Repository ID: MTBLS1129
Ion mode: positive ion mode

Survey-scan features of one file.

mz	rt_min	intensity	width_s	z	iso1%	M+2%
933.120	3.43	1.6e4	3	-	-	-
203.063	3.43	8.6e3	3	-	-	-
82.014	3.43	3.4e3	114	-	-	-
758.428	3.43	2.2e4	2	1	35	-
718.437	3.43	9.2e3	2	1	42	-
257.979	3.44	5.8e3	5	-	-	-
842.595	3.44	3.7e3	2	-	-	-
873.941	3.44	3.7e3	3	2	105	-
842.798	3.44	3.2e3	2	-	-	-
842.401	3.44	3.2e3	3	-	-	-
401.152	3.45	1.9e4	2	1	22	-
533.340	3.45	7.1e3	2	2	52	-
592.369	3.47	1.0e4	2	1	23	-
555.352	3.47	6.9e3	2	2	57	-
775.426	3.48	2.1e4	3	-	-	-
574.358	3.48	1.7e4	3	1	27	9
834.997	3.48	1.7e4	3	-	-	-
775.572	3.48	1.6e4	3	-	-	-
835.154	3.48	1.4e4	3	-	-	-
904.494	3.48	9.2e3	3	-	-	-
775.714	3.48	8.7e3	3	-	-	-
904.661	3.48	8.0e3	4	-	-	-
775.857	3.48	4.8e3	3	-	-	-
904.831	3.48	4.4e3	3	-	-	-
835.458	3.48	3.0e3	3	-	-	-
772.443	3.48	2.5e4	3	1	30	7
678.687	3.48	6.8e3	3	-	-	-
986.631	3.48	4.7e3	3	-	-	-
229.143	3.48	4.7e3	4	-	-	-
678.813	3.48	4.2e3	3	-	-	-
732.451	3.49	2.6e4	2	1	32	-
304.248	3.49	9.9e3	2	1	16	-
359.106	3.49	5.8e3	2	-	-	-
577.364	3.50	7.8e3	2	2	61	-
331.209	3.50	8.2e3	4	1	16	-
734.442	3.50	6.4e3	3	-	-	-
98.984	3.51	4.5e3	3	-	-	-
362.891	3.52	2.7e4	3	-	-	-
198.940	3.52	1.3e4	26	-	-	-
151.035	3.52	6.8e3	112	-	-	-
280.097	3.52	5.9e3	2	-	-	-
216.950	3.52	3.1e3	113	-	-	-
748.447	3.52	3.3e4	2	1	31	-
81.520	3.52	9.7e3	96	-	-	-
239.966	3.52	8.9e3	18	-	-	-
718.436	3.52	7.7e3	2	1	32	-
572.339	3.52	4.3e3	2	-	-	-
590.354	3.52	3.5e3	2	-	-	-
740.418	3.52	3.4e3	2	-	-	-
770.427	3.52	3.2e3	3	-	-	-
255.942	3.53	1.6e4	7	-	-	-
599.380	3.53	8.9e3	2	2	51	-
257.975	3.53	6.0e3	40	-	-	-
282.907	3.54	3.2e3	7	-	-	-
171.148	3.54	2.1e4	3	1	9	-
882.890	3.54	4.9e3	2	2	99	-
620.255	3.54	4.8e3	2	2	66	-
601.581	3.54	3.1e3	2	3	104	-
621.391	3.55	8.3e3	2	2	61	-
712.047	3.55	9.3e3	2	3	117	-
750.461	3.55	6.5e3	4	-	-	-
648.766	3.56	7.1e3	2	2	58	-
678.773	3.56	6.7e3	2	-	-	-
678.572	3.56	6.6e3	3	-	-	-
848.213	3.56	6.4e3	2	-	-	-
847.961	3.56	6.2e3	3	2	74	-
678.972	3.56	5.3e3	2	-	-	-
678.371	3.56	3.6e3	3	1	48	-
629.791	3.56	3.4e3	2	2	62	-
847.710	3.56	3.4e3	2	-	-	-
643.407	3.57	8.1e3	2	2	64	-
608.303	3.57	3.9e3	2	3	93	-
359.142	3.58	2.7e4	2	1	16	-
665.417	3.60	7.9e3	2	2	63	-
695.881	3.60	2.2e4	2	2	71	-
706.871	3.60	8.5e3	2	2	66	-
714.857	3.60	8.5e3	2	2	81	-
476.908	3.60	8.3e3	2	3	72	-
613.343	3.60	6.6e3	2	2	65	-
760.586	3.60	4.9e3	13	-	-	-
236.168	3.61	5.0e3	4	-	-	-
687.431	3.62	6.8e3	2	2	64	-
742.434	3.62	2.3e4	4	1	31	7
149.060	3.62	1.5e4	3	1	9	-
118.064	3.62	6.4e3	47	-	-	-
217.104	3.62	6.2e3	3	-	-	-
199.131	3.62	5.4e3	2	-	-	-
295.049	3.62	4.7e3	3	-	-	-
576.373	3.63	2.3e4	4	1	26	5
732.451	3.63	3.3e4	3	1	33	8
574.358	3.63	1.7e4	2	1	28	-
646.575	3.63	1.2e4	2	2	43	-
646.322	3.63	9.1e3	2	2	108	-
861.760	3.63	6.1e3	2	-	-	-
709.445	3.64	7.1e3	2	1	38	-
862.095	3.64	4.6e3	2	-	-	-
478.976	3.64	4.0e3	3	3	71	-
736.650	3.64	3.0e3	2	-	-	-
768.258	3.65	4.6e3	3	3	110	-
921.903	3.65	6.4e3	3	-	-	-
768.421	3.65	5.7e3	3	-	-	-
922.104	3.65	4.7e3	3	-	-	-
331.203	3.65	3.7e3	2	-	-	-
768.756	3.65	3.6e3	3	-	-	-
922.305	3.65	3.4e3	3	-	-	-
234.203	3.65	3.4e3	2	-	-	-
493.650	3.66	4.9e3	2	3	75	-
921.704	3.66	4.6e3	3	-	-	-
703.574	3.66	4.0e3	23	-	-	-
199.188	3.66	3.7e3	24	-	-	-
731.459	3.66	5.6e3	2	2	77	-
171.992	3.66	3.3e3	205	-	-	-
753.470	3.67	6.7e3	2	2	64	-
255.945	3.68	1.7e4	20	-	-	-
884.877	3.68	1.0e4	3	-	-	-
508.326	3.68	5.5e3	2	3	82	-
884.680	3.68	1.2e4	3	-	-	-
737.402	3.68	1.2e4	3	-	-	-
239.966	3.68	9.6e3	19	-	-	-
884.479	3.68	9.3e3	3	1	18	-
885.080	3.68	7.0e3	3	-	-	-
737.733	3.68	6.4e3	3	-	-	-
737.064	3.68	4.1e3	2	1	60	-
884.281	3.68	4.0e3	3	-	-	-
737.231	3.69	1.0e4	2	3	90	-
279.092	3.69	7.1e3	90	-	-	-
740.416	3.69	6.0e3	3	1	41	-
885.281	3.69	4.1e3	3	-	-	-
124.086	3.69	3.9e3	69	-	-	-
523.002	3.69	6.5e3	2	3	80	-
775.484	3.69	5.3e3	2	2	80	-
524.654	3.69	3.2e3	2	3	79	-
547.782	3.69	3.1e3	2	2	77	-
732.550	3.70	3.2e3	2	-	-	-
218.151	3.71	3.7e3	16	-	-	-
537.676	3.71	6.5e3	2	3	80	-
797.493	3.71	4.9e3	2	2	64	-
539.326	3.71	3.2e3	2	3	80	-
158.961	3.72	5.0e3	136	-	-	-
815.040	3.72	3.2e3	3	-	-	-
814.840	3.73	5.4e3	2	-	-	-
554.002	3.73	3.6e3	2	3	80	-
282.907	3.73	3.2e3	2	-	-	-
732.453	3.73	1.2e4	3	1	29	-
552.353	3.73	6.9e3	2	3	76	-
819.511	3.73	4.1e3	3	2	91	-
814.638	3.73	3.3e3	3	-	-	-
754.437	3.74	1.1e4	3	1	35	-
574.357	3.74	6.1e3	3	1	27	-
754.430	3.75	9.4e3	2	1	39	-
567.027	3.75	7.2e3	2	3	78	-
337.225	3.75	4.5e3	3	-	-	-
841.519	3.75	3.7e3	2	2	96	-
568.677	3.75	3.6e3	2	3	79	-
208.943	3.76	3.1e3	92	-	-	-
326.083	3.76	7.8e3	2	1	20	30
581.702	3.76	7.2e3	2	3	86	-
264.121	3.76	4.7e3	3	-	-	-
583.353	3.76	3.4e3	2	3	87	-
863.535	3.76	3.0e3	2	2	98	-
728.418	3.77	5.1e3	2	-	-	-
219.896	3.77	3.1e3	11	-	-	-
914.093	3.78	1.7e4	3	-	-	-
913.892	3.78	1.3e4	3	1	27	-
761.744	3.78	1.2e4	3	3	117	-
914.495	3.78	9.1e3	3	-	-	-
596.377	3.78	6.6e3	2	3	86	-
914.692	3.78	5.7e3	3	-	-	-
913.691	3.78	5.0e3	3	-	-	-
921.683	3.78	3.6e3	3	-	-	-
885.550	3.78	3.5e3	2	2	76	-
921.883	3.78	3.4e3	3	-	-	-
914.297	3.78	1.3e4	3	-	-	-
914.489	3.78	9.1e3	3	-	-	-
761.582	3.78	7.9e3	5	3	205	-
385.147	3.79	1.3e4	2	1	15	-
611.052	3.79	6.5e3	2	3	84	-
61.008	3.80	3.5e3	85	-	-	-
625.731	3.81	5.6e3	2	3	94	-
758.567	3.82	5.5e3	23	-	-	-
562.357	3.82	1.8e4	2	1	25	-
640.404	3.82	5.4e3	2	3	105	-
508.324	3.82	5.4e3	3	-	-	-
758.409	3.82	4.5e3	2	1	53	-
773.712	3.82	4.5e3	2	3	80	-
928.249	3.82	4.2e3	2	-	-	-
773.545	3.82	4.0e3	2	3	107	-
928.449	3.82	3.7e3	2	-	-	-
928.051	3.82	3.6e3	2	-	-	-
204.174	3.82	3.2e3	2	-	-	-
844.249	3.83	8.8e3	2	-	-	-
844.452	3.83	8.2e3	3	-	-	-
844.652	3.83	4.5e3	2	-	-	-
702.441	3.83	3.5e3	4	-	-	-
843.849	3.83	3.0e3	2	-	-	-
844.048	3.83	6.7e3	3	-	-	-
655.079	3.83	4.7e3	2	3	112	-
676.797	3.83	3.9e3	2	2	68	-
315.176	3.83	3.2e3	3	-	-	-
732.555	3.84	3.9e3	8	-	-	-
399.769	3.84	3.3e3	5	-	-	-
669.757	3.85	4.8e3	2	3	101	-
684.431	3.86	4.6e3	2	3	97	-
540.352	3.86	2.6e4	3	1	23	-
576.616	3.86	2.6e4	2	-	-	-
756.731	3.86	2.5e4	2	-	-	-
574.358	3.86	1.5e4	3	1	25	-
732.451	3.86	1.0e4	2	1	34	-
772.422	3.87	2.9e4	3	1	27	11
698.447	3.87	1.9e4	3	1	53	-
735.097	3.87	1.7e4	2	1	22	-
740.475	3.87	1.1e4	3	1	40	-
699.104	3.87	4.4e3	2	-	-	-
386.711	3.87	4.3e3	2	-	-	-
320.672	3.87	3.5e3	3	-	-	-
529.089	3.87	3.8e3	2	-	-	-
787.601	3.88	3.2e3	5	-	-	-
749.450	3.88	1.2e4	7	-	-	-
713.781	3.88	3.9e3	2	3	115	-
841.428	3.88	3.8e3	3	-	-	-
540.094	3.88	3.7e3	2	-	-	-
770.429	3.89	7.4e3	7	-	-	-
783.570	3.89	3.5e3	7	-	-	-
551.103	3.89	4.3e3	2	-	-	-
550.852	3.89	4.0e3	2	2	59	-
562.108	3.90	4.9e3	2	-	-	-
561.856	3.90	4.8e3	2	2	74	-
563.346	3.90	3.3e3	2	-	-	-
704.455	3.91	8.4e3	2	1	45	-
560.379	3.91	5.7e3	2	-	-	-
726.436	3.91	5.5e3	2	-	-	-
743.131	3.91	3.8e3	2	3	105	-
563.095	3.91	3.0e3	2	-	-	-
810.599	3.91	3.6e3	9	-	-	-
574.103	3.91	3.4e3	2	2	71	-
573.115	3.92	6.5e3	3	-	-	-
572.862	3.92	5.0e3	2	2	81	-
757.808	3.92	4.3e3	3	-	-	-
583.871	3.93	6.8e3	2	2	65	-
584.122	3.93	6.8e3	2	-	-	-
585.359	3.93	4.2e3	2	-	-	-
655.754	3.93	3.4e3	2	-	-	-
655.151	3.93	3.0e3	2	-	-	-
723.388	3.93	4.8e3	6	-	-	-
655.355	3.93	4.7e3	3	-	-	-
775.128	3.93	4.7e3	3	-	-	-
585.108	3.93	4.1e3	2	2	73	-
655.555	3.93	4.0e3	3	-	-	-
818.934	3.93	4.0e3	2	-	-	-
399.175	3.93	3.9e3	2	-	-	-
819.187	3.93	3.9e3	2	-	-	-
772.484	3.93	3.7e3	2	3	154	-
784.585	3.93	3.6e3	9	-	-	-
595.128	3.94	9.0e3	2	-	-	-
239.966	3.94	7.6e3	3	-	-	-
596.369	3.94	5.3e3	2	-	-	-
596.114	3.94	4.6e3	2	2	77	-
834.676	3.94	4.0e3	6	-	-	-
782.566	3.94	7.3e3	10	-	-	-
594.879	3.94	6.8e3	2	2	84	-
774.912	3.94	6.1e3	3	-	-	-
723.252	3.94	5.2e3	4	-	-	-
607.126	3.94	5.0e3	2	2	87	-
399.770	3.94	4.4e3	12	-	-	-
678.115	3.94	3.9e3	4	-	-	-
725.283	3.94	3.0e3	2	-	-	-
760.584	3.95	1.6e4	22	-	-	-
607.371	3.95	5.7e3	2	-	-	-
606.637	3.95	3.5e3	2	-	-	-
787.152	3.95	3.2e3	3	3	151	-
606.136	3.95	9.8e3	2	-	-	-
605.884	3.95	8.6e3	2	2	85	-
801.834	3.95	4.7e3	3	3	122	-
732.451	3.95	3.4e3	2	-	-	-
738.441	3.95	3.2e3	2	-	-	-
788.624	3.95	3.0e3	3	-	-	-
617.142	3.96	1.3e4	2	-	-	-
616.890	3.96	1.1e4	2	2	82	-
618.382	3.96	7.7e3	2	-	-	-
786.599	3.96	7.2e3	18	1	63	-
834.445	3.96	7.0e3	2	-	-	-
618.127	3.96	6.3e3	2	2	77	-
834.292	3.96	5.5e3	1	-	-	-
816.509	3.96	4.9e3	2	3	113	-
617.640	3.96	4.5e3	2	-	-	-
723.520	3.96	3.6e3	5	-	-	-
678.238	3.96	3.4e3	7	-	-	-
612.884	3.96	3.1e3	2	-	-	-
774.843	3.96	6.0e3	4	-	-	-
628.149	3.97	1.7e4	2	-	-	-
627.897	3.97	1.2e4	2	2	80	-
629.386	3.97	8.5e3	2	-	-	-
629.135	3.97	7.8e3	2	2	78	-
831.185	3.97	5.3e3	2	3	140	-
628.651	3.97	5.1e3	2	-	-	-
623.891	3.97	3.5e3	2	-	-	-
638.904	3.97	1.3e4	2	2	105	-
639.656	3.97	6.0e3	2	-	-	-
634.897	3.97	4.3e3	2	-	-	-
515.923	3.97	3.9e3	2	-	-	-
847.507	3.97	3.7e3	2	3	118	-
514.729	3.97	3.5e3	1	-	-	-
630.637	3.97	3.4e3	2	-	-	-
515.719	3.97	3.3e3	2	-	-	-
515.131	3.97	3.1e3	2	-	-	-
985.978	3.97	3.1e3	2	-	-	-
639.152	3.98	1.7e4	2	-	-	-
640.394	3.98	9.4e3	3	2	40	-
640.143	3.98	7.5e3	3	2	94	-
845.858	3.98	7.0e3	3	3	121	-
867.438	3.98	6.4e3	2	-	-	-
524.929	3.98	5.0e3	2	-	-	-
514.930	3.98	4.7e3	2	-	-	-
867.644	3.98	4.4e3	2	-	-	-
742.663	3.98	3.3e3	2	-	-	-
634.649	3.98	3.1e3	1	2	108	-
219.896	3.98	3.0e3	8	-	-	-
649.911	3.98	1.7e4	2	2	95	-
255.945	3.98	1.2e4	3	-	-	-
651.399	3.98	1.2e4	2	-	-	-
651.151	3.98	9.1e3	3	2	92	-
650.662	3.98	8.6e3	2	-	-	-
860.534	3.98	8.2e3	2	3	128	-
523.738	3.98	7.9e3	2	-	-	-
867.236	3.98	7.6e3	2	-	-	-
867.036	3.98	5.9e3	2	-	-	-
523.535	3.98	5.1e3	2	-	-	-
523.938	3.98	5.0e3	2	-	-	-
645.906	3.98	4.4e3	3	-	-	-
862.853	3.98	3.8e3	2	-	-	-
525.723	3.98	3.8e3	2	-	-	-
520.329	3.98	3.7e3	2	-	-	-
985.792	3.98	3.6e3	3	-	-	-
521.319	3.98	3.1e3	2	-	-	-
866.843	3.98	3.0e3	2	-	-	-
650.161	3.99	2.3e4	2	-	-	-
532.542	3.99	1.2e4	3	-	-	-
532.345	3.99	8.2e3	2	-	-	-
524.730	3.99	7.0e3	2	-	-	-
524.526	3.99	6.2e3	2	-	-	-
656.660	3.99	4.4e3	2	-	-	-
862.192	3.99	4.1e3	2	-	-	-
645.653	3.99	3.8e3	2	2	83	-
533.932	3.99	3.6e3	2	-	-	-
867.840	3.99	3.4e3	2	-	-	-
678.052	3.99	3.3e3	2	-	-	-
661.168	3.99	2.7e4	3	-	-	-
660.917	3.99	1.9e4	3	2	101	-
662.406	3.99	1.5e4	3	1	33	-
662.153	3.99	1.2e4	3	2	92	-
875.212	3.99	1.1e4	2	3	126	-
661.669	3.99	1.0e4	2	-	-	-
533.535	3.99	9.4e3	2	-	-	-
533.328	3.99	8.2e3	3	1	54	-
532.741	3.99	7.5e3	3	-	-	-
533.733	3.99	7.1e3	2	-	-	-
656.909	3.99	6.1e3	3	2	46	-
662.906	3.99	5.7e3	2	2	87	-
529.133	3.99	5.5e3	2	-	-	-
876.863	3.99	4.6e3	3	3	190	-
534.528	3.99	4.4e3	2	-	-	-
652.649	3.99	4.2e3	2	-	-	-
532.941	3.99	4.1e3	2	-	-	-
528.936	3.99	4.0e3	2	-	-	-
529.337	3.99	3.6e3	2	-	-	-
530.126	3.99	3.5e3	2	-	-	-
652.900	3.99	3.2e3	2	-	-	-
672.174	4.00	3.4e4	2	-	-	-
673.414	4.00	1.9e4	2	1	31	-
673.162	4.00	1.4e4	3	2	95	-
542.336	4.00	1.4e4	3	1	56	-
889.888	4.00	1.3e4	1	3	140	-
541.548	4.00	1.3e4	3	-	-	-
541.145	4.00	1.2e4	2	-	-	-
542.538	4.00	1.0e4	2	-	-	-
667.915	4.00	7.0e3	3	-	-	-
673.915	4.00	6.9e3	2	2	85	-
537.942	4.00	6.1e3	2	-	-	-
663.657	4.00	5.9e3	3	-	-	-
538.934	4.00	4.4e3	2	-	-	-
538.140	4.00	4.2e3	2	-	-	-
808.586	4.00	3.3e3	4	-	-	-
671.924	4.00	2.2e4	3	2	113	-
541.347	4.00	1.9e4	3	-	-	-
558.365	4.00	1.6e4	3	-	-	-
551.343	4.00	1.5e4	2	-	-	-
672.675	4.00	1.2e4	2	-	-	-
542.136	4.00	1.1e4	3	1	43	-
684.921	4.00	7.6e3	2	1	67	-
891.541	4.00	7.3e3	2	3	107	-
552.135	4.00	7.3e3	3	-	-	-
674.660	4.00	6.8e3	2	-	-	-
551.544	4.00	6.6e3	2	-	-	-
541.748	4.00	5.1e3	2	-	-	-
667.666	4.00	5.0e3	2	2	105	-
537.740	4.00	4.4e3	2	-	-	-
547.536	4.00	4.1e3	2	-	-	-
134.118	4.00	3.7e3	3	-	-	-
522.342	4.00	3.1e3	2	-	-	-
541.944	4.00	3.0e3	2	-	-	-
